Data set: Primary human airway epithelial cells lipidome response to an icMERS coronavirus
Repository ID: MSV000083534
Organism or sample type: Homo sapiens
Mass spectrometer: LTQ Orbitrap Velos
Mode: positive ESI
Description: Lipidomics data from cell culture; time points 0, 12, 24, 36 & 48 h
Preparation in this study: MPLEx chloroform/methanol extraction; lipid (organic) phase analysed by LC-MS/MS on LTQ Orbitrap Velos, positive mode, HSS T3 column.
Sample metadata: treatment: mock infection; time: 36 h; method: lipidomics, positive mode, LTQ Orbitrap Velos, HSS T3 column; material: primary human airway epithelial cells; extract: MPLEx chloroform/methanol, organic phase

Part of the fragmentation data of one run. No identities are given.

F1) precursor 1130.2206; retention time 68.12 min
|mass/charge|relative abundance [%]|
|---|---|
|1113.1919|3|
|1112.0885|7|
|1071.1554|2|
|1070.1411|3|
|579.5151|4|
|578.6802|100|
|577.7542|2|
|553.6254|10|
|552.6695|91|
|526.5985|3|

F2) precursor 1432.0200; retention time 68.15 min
|mass/charge|relative abundance [%]|
|---|---|
|1413.6769|34|
|1385.9717|26|
|1347.3628|65|
|1066.8326|28|
|1027.0929|29|
|899.7704|30|
|857.6344|61|
|855.5667|26|
|854.7452|78|
|854.0353|100|
|852.6509|40|
|579.7996|35|
|578.6536|60|
|575.6534|30|

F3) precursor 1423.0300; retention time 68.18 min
|mass/charge|relative abundance [%]|
|---|---|
|1405.4432|30|
|1404.5613|26|
|1364.8414|25|
|1362.6935|19|
|876.7153|30|
|850.6656|32|
|849.5282|100|
|848.6495|76|
|847.5980|25|
|821.7864|21|
|576.6418|20|
|575.5116|35|
|574.4994|21|
|573.6602|34|

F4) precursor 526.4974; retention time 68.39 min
|mass/charge|relative abundance [%]|
|---|---|
|526.4969|100|
|511.4708|1|
|507.5692|1|
|297.3339|1|
|296.3307|1|
|269.3030|1|
|268.2995|1|

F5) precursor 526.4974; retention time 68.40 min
|mass/charge|relative abundance [%]|
|---|---|
|508.7252|58|
|507.6717|100|

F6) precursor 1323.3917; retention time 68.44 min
|mass/charge|relative abundance [%]|
|---|---|
|1307.2235|4|
|1306.2109|3|
|1275.4521|100|
|1274.3649|16|
|1164.0188|3|
|1163.0631|5|
|1053.4619|4|
|830.5552|2|

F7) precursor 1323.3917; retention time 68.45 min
|mass/charge|relative abundance [%]|
|---|---|
|1306.6100|3|
|1305.4827|6|
|1287.3334|2|
|1274.5074|100|
|1273.3124|7|
|1163.2280|5|
|1162.0992|7|
|1052.4857|5|
|978.4600|2|
|756.3890|2|
|720.7914|2|
|682.4888|4|
|664.5266|2|

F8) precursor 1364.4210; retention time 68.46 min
|mass/charge|relative abundance [%]|
|---|---|
|1349.2225|35|
|1348.2305|52|
|1347.3612|100|
|1305.4296|94|
|1277.3643|30|
|1187.3145|32|
|1143.4689|23|
|1043.0890|39|
|1009.1124|24|
|815.9491|32|
|804.8541|25|
|762.0183|23|
|627.7708|31|
|601.7180|32|

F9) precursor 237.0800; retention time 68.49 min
|mass/charge|relative abundance [%]|
|---|---|
|237.0826|13|
|195.0357|100|
|152.9888|2|
|134.9783|7|
|116.9678|48|

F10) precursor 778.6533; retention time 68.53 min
|mass/charge|relative abundance [%]|
|---|---|
|761.7310|27|
|760.7632|18|
|743.6584|100|
|731.6771|4|
|575.6085|5|
|561.5729|8|
|547.5276|8|
|535.5316|19|
|533.5142|6|
|521.5464|14|
|519.4805|4|
|507.4945|44|
|493.4690|10|
|479.4652|15|

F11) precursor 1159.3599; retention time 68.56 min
|mass/charge|relative abundance [%]|
|---|---|
|1143.2004|2|
|1142.2014|5|
|609.3536|2|
|608.7310|100|
|607.8235|3|
|552.7571|47|

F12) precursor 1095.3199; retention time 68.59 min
|mass/charge|relative abundance [%]|
|---|---|
|1080.1306|39|
|1079.3667|87|
|1078.1244|100|
|1050.1659|73|
|782.7335|41|
|772.1731|30|
|758.9011|38|
|754.7152|34|
|546.5551|34|
|529.5486|41|
|518.6959|30|
|491.4041|38|
|490.4606|36|
|486.5113|32|
